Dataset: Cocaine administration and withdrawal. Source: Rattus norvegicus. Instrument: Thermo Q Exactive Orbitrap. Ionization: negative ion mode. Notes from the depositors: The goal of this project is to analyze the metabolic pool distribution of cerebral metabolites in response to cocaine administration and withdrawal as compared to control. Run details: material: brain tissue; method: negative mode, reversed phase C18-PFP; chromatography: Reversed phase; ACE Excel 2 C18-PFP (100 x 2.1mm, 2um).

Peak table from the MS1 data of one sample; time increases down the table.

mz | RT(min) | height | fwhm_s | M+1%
509.0 | 0.71 | 2.7e5 | 2 | 24
779.8 | 0.71 | 5.2e4 | 2 | 26
221.1 | 0.71 | 4.4e4 | 3 | -
135.0 | 0.72 | 2.1e5 | 2 | 8
953.8 | 0.72 | 5.2e4 | 2 | 39
183.0 | 0.72 | 5.2e4 | 2 | -
438.0 | 0.72 | 3.8e4 | 2 | -
154.0 | 0.73 | 4.5e5 | 4 | -
341.0 | 0.73 | 3.8e5 | 3 | 15
496.0 | 0.73 | 1.4e5 | 3 | 28
682.9 | 0.73 | 1.4e5 | 2 | 25
611.9 | 0.73 | 9.1e4 | 2 | -
786.0 | 0.73 | 5.2e4 | 2 | 33
114.0 | 0.73 | 4.2e5 | 3 | 8
515.1 | 0.73 | 8.1e4 | 4 | -
375.0 | 0.74 | 8.0e4 | 2 | -
845.0 | 0.74 | 3.8e4 | 2 | -
166.0 | 0.75 | 7.3e4 | 3 | -
158.1 | 0.75 | 4.3e4 | 3 | -
225.1 | 0.76 | 4.4e4 | 3 | 20
408.0 | 0.78 | 7.3e4 | 3 | 25
253.1 | 0.78 | 1.7e6 | 3 | 10
507.0 | 0.78 | 2.3e5 | 2 | 24
427.0 | 0.79 | 9.0e4 | 2 | 19
503.1 | 0.81 | 1.9e6 | 2 | 18
677.0 | 0.81 | 1.3e5 | 2 | 34
341.0 | 0.81 | 8.7e4 | 2 | 11
389.1 | 0.82 | 9.0e4 | 2 | 18
196.0 | 0.83 | 5.3e4 | 2 | -
197.1 | 0.84 | 5.2e4 | 2 | 8
116.0 | 0.84 | 5.9e5 | 2 | 6
222.0 | 0.84 | 5.3e4 | 2 | 13
179.0 | 0.85 | 1.6e5 | 2 | 7
304.0 | 0.86 | 8.8e4 | 3 | 15
665.0 | 0.87 | 1.1e6 | 2 | 24
151.0 | 0.88 | 3.6e5 | 2 | 7
817.0 | 0.88 | 9.2e4 | 2 | 34
235.1 | 0.88 | 3.9e4 | 2 | -
415.2 | 0.91 | 2.7e5 | 3 | 18
665.0 | 0.92 | 9.0e5 | 2 | 27
201.2 | 0.94 | 4.4e4 | 4 | 13
867.1 | 0.94 | 3.9e4 | 2 | 35
283.1 | 0.96 | 1.1e5 | 2 | 15
305.1 | 0.97 | 7.2e4 | 2 | 11
366.1 | 0.97 | 3.6e4 | 2 | 27
181.0 | 1.00 | 1.5e5 | 2 | 8
363.0 | 1.00 | 4.4e4 | 2 | 17
349.2 | 1.02 | 4.8e4 | 2 | 20
827.1 | 1.03 | 1.3e6 | 5 | 34
151.0 | 1.04 | 4.5e5 | 2 | 7
979.0 | 1.04 | 1.3e5 | 3 | 44
755.1 | 1.04 | 1.1e5 | 2 | 28
377.2 | 1.04 | 4.6e4 | 3 | 19
978.2 | 1.04 | 3.8e4 | 3 | -
148.0 | 1.04 | 1.5e5 | 2 | 7
357.1 | 1.04 | 6.4e4 | 4 | 18
976.0 | 1.05 | 4.0e4 | 4 | 41
122.0 | 1.08 | 4.9e4 | 2 | 9
183.0 | 1.08 | 4.7e4 | 3 | -
165.0 | 1.08 | 3.8e4 | 5 | 10
346.1 | 1.13 | 5.8e4 | 2 | 14
989.2 | 1.18 | 1.4e6 | 2 | 36
168.0 | 1.19 | 4.3e4 | 2 | 13
242.1 | 1.26 | 1.2e5 | 2 | 12
575.3 | 1.31 | 3.8e4 | 3 | 16
236.1 | 1.33 | 9.6e4 | 2 | 11
656.3 | 1.33 | 4.6e4 | 2 | 20
130.1 | 1.34 | 5.4e5 | 2 | 7
737.3 | 1.34 | 1.7e5 | 2 | 14
818.4 | 1.35 | 4.3e5 | 3 | 18
278.1 | 1.35 | 3.6e5 | 2 | 11
557.0 | 1.35 | 2.4e5 | 2 | 25
401.2 | 1.36 | 3.9e4 | 2 | 19
188.1 | 1.36 | 3.7e4 | 2 | 11
899.4 | 1.37 | 4.5e5 | 2 | 30
318.0 | 1.37 | 1.2e5 | 2 | 13
980.5 | 1.38 | 3.7e5 | 2 | 36
521.9 | 1.38 | 1.4e5 | 2 | 21
243.0 | 1.39 | 9.9e5 | 2 | 11
133.1 | 1.39 | 6.8e5 | 2 | 10
111.0 | 1.39 | 6.4e5 | 2 | -
486.9 | 1.39 | 5.1e5 | 2 | 20
377.1 | 1.39 | 4.2e4 | 2 | 26
374.0 | 1.40 | 5.5e4 | 2 | 16
130.0 | 1.40 | 8.4e5 | 2 | 6
393.0 | 1.40 | 7.5e4 | 2 | 18
179.1 | 1.40 | 4.1e4 | 2 | 15
461.9 | 1.41 | 8.8e4 | 2 | 21
588.7 | 1.41 | 4.7e4 | 3 | -
310.0 | 1.42 | 5.9e4 | 2 | 18
218.1 | 1.42 | 1.7e6 | 2 | 10
437.1 | 1.43 | 2.2e5 | 3 | 29
374.1 | 1.43 | 3.8e4 | 1 | 17
257.1 | 1.44 | 7.3e4 | 2 | 12
232.0 | 1.44 | 5.1e4 | 2 | 11
476.0 | 1.44 | 4.5e4 | 2 | 20
501.2 | 1.45 | 3.9e4 | 2 | 27
384.1 | 1.45 | 8.7e4 | 2 | 19
247.1 | 1.46 | 1.2e5 | 2 | 13
731.1 | 1.48 | 8.8e4 | 3 | 4
443.2 | 1.48 | 3.1e5 | 2 | 22
314.1 | 1.49 | 6.0e4 | 2 | 17
216.0 | 1.50 | 4.0e4 | 2 | 13
405.2 | 1.52 | 4.5e5 | 2 | 16
811.0 | 1.52 | 7.5e4 | 2 | 43
673.1 | 1.53 | 2.2e5 | 2 | 31
567.2 | 1.53 | 3.9e4 | 2 | 24
267.1 | 1.54 | 3.0e6 | 2 | 12
535.0 | 1.54 | 4.4e5 | 1 | 30
275.2 | 1.54 | 1.8e5 | 2 | 12
802.1 | 1.54 | 6.0e4 | 2 | -
135.0 | 1.54 | 5.2e4 | 2 | 9
835.0 | 1.54 | 3.9e4 | 2 | 39
802.8 | 1.54 | 2.8e5 | 2 | 39
697.1 | 1.55 | 8.4e4 | 1 | 25
283.1 | 1.56 | 2.0e5 | 4 | -
429.2 | 1.56 | 1.4e5 | 2 | 19
380.2 | 1.57 | 2.3e5 | 2 | 20
761.0 | 1.57 | 5.9e4 | 1 | 39
369.1 | 1.57 | 4.0e4 | 2 | 19
170.1 | 1.58 | 7.7e4 | 2 | 11
282.1 | 1.59 | 8.7e5 | 2 | -
412.1 | 1.59 | 1.1e5 | 2 | 26
203.0 | 1.59 | 9.9e4 | 2 | 11
565.0 | 1.59 | 8.2e4 | 2 | 24
848.0 | 1.59 | 5.8e4 | 2 | 47
694.8 | 1.59 | 3.9e4 | 2 | 31
251.1 | 1.61 | 3.7e4 | 2 | 13
210.0 | 1.64 | 1.2e5 | 2 | 15
274.1 | 1.64 | 6.6e4 | 2 | 17
157.1 | 1.64 | 4.3e4 | 2 | -
192.0 | 1.64 | 3.7e4 | 2 | 19
369.1 | 1.69 | 1.6e5 | 2 | 17
314.0 | 1.69 | 4.3e4 | 2 | 18
854.2 | 1.71 | 4.4e4 | 2 | 43
410.2 | 1.72 | 3.7e4 | 2 | 22
416.2 | 1.74 | 1.2e5 | 2 | 21
267.1 | 1.74 | 8.8e4 | 2 | 14
279.1 | 1.74 | 5.9e4 | 2 | 20
208.0 | 1.74 | 4.0e4 | 2 | 14
426.2 | 1.76 | 5.9e4 | 2 | 22
313.1 | 1.76 | 3.7e4 | 2 | -
369.2 | 1.78 | 1.9e5 | 2 | 15
661.9 | 1.78 | 4.4e4 | 2 | 23
585.0 | 1.78 | 7.5e5 | 2 | 24
292.1 | 1.78 | 7.3e5 | 2 | 14
202.1 | 1.78 | 8.1e4 | 2 | 9
207.1 | 1.78 | 6.4e4 | 2 | -
900.0 | 1.78 | 5.3e4 | 2 | 62
130.1 | 1.78 | 3.9e4 | 2 | 15
395.2 | 1.80 | 7.0e4 | 2 | 17
281.1 | 1.80 | 5.9e4 | 2 | 12
233.0 | 1.82 | 4.7e5 | 2 | 9
243.1 | 1.82 | 6.9e4 | 2 | 12
296.1 | 1.83 | 1.1e5 | 2 | 16
364.2 | 1.84 | 7.2e4 | 2 | 17
411.2 | 1.87 | 8.8e4 | 2 | 22
453.2 | 1.88 | 5.4e4 | 2 | 30
414.2 | 1.88 | 5.2e4 | 2 | 24
526.2 | 1.88 | 4.4e4 | 3 | 30
172.1 | 1.89 | 1.1e6 | 2 | 9
171.2 | 1.89 | 6.7e4 | 2 | -
218.1 | 1.89 | 5.8e4 | 2 | 13
715.2 | 1.89 | 3.7e4 | 2 | -
249.0 | 1.90 | 4.1e4 | 2 | 22
188.1 | 1.91 | 7.0e4 | 2 | -
549.1 | 1.91 | 1.0e5 | 2 | 31
164.0 | 1.92 | 1.2e6 | 2 | 12
683.0 | 1.92 | 4.2e4 | 2 | 51
369.2 | 1.92 | 3.9e4 | 3 | 26
368.1 | 1.93 | 5.4e4 | 2 | -
274.0 | 1.94 | 3.8e5 | 2 | 12
217.0 | 1.94 | 6.7e4 | 2 | -
434.1 | 1.95 | 4.5e4 | 2 | 21
266.0 | 1.97 | 5.7e4 | 2 | 18
134.0 | 1.97 | 4.2e4 | 2 | -
680.2 | 1.99 | 4.7e4 | 4 | 30
345.2 | 2.01 | 6.7e4 | 2 | 17
592.1 | 2.01 | 4.4e4 | 3 | 23
313.1 | 2.02 | 4.9e4 | 2 | 19
235.1 | 2.04 | 8.8e4 | 2 | 12
258.0 | 2.05 | 1.7e5 | 2 | 11
518.2 | 2.05 | 4.3e5 | 2 | 26
777.1 | 2.05 | 6.7e4 | 2 | 39
680.3 | 2.07 | 4.3e4 | 2 | 37
188.0 | 2.09 | 3.2e5 | 2 | 12
326.1 | 2.09 | 3.1e5 | 2 | 17
514.9 | 2.09 | 1.2e5 | 2 | 24
653.0 | 2.09 | 9.3e4 | 2 | 27
144.0 | 2.09 | 6.9e4 | 2 | 14
363.1 | 2.10 | 5.6e4 | 2 | 21
576.2 | 2.12 | 4.0e4 | 2 | 32
683.0 | 2.12 | 9.9e4 | 2 | 32
518.2 | 2.12 | 7.3e4 | 2 | 26
644.9 | 2.12 | 4.7e4 | 2 | 31
712.9 | 2.13 | 1.1e6 | 2 | 37
712.2 | 2.13 | 2.0e5 | 2 | -
874.9 | 2.13 | 7.1e4 | 2 | 54
356.1 | 2.14 | 2.6e6 | 2 | 16
564.9 | 2.14 | 6.1e5 | 2 | 29
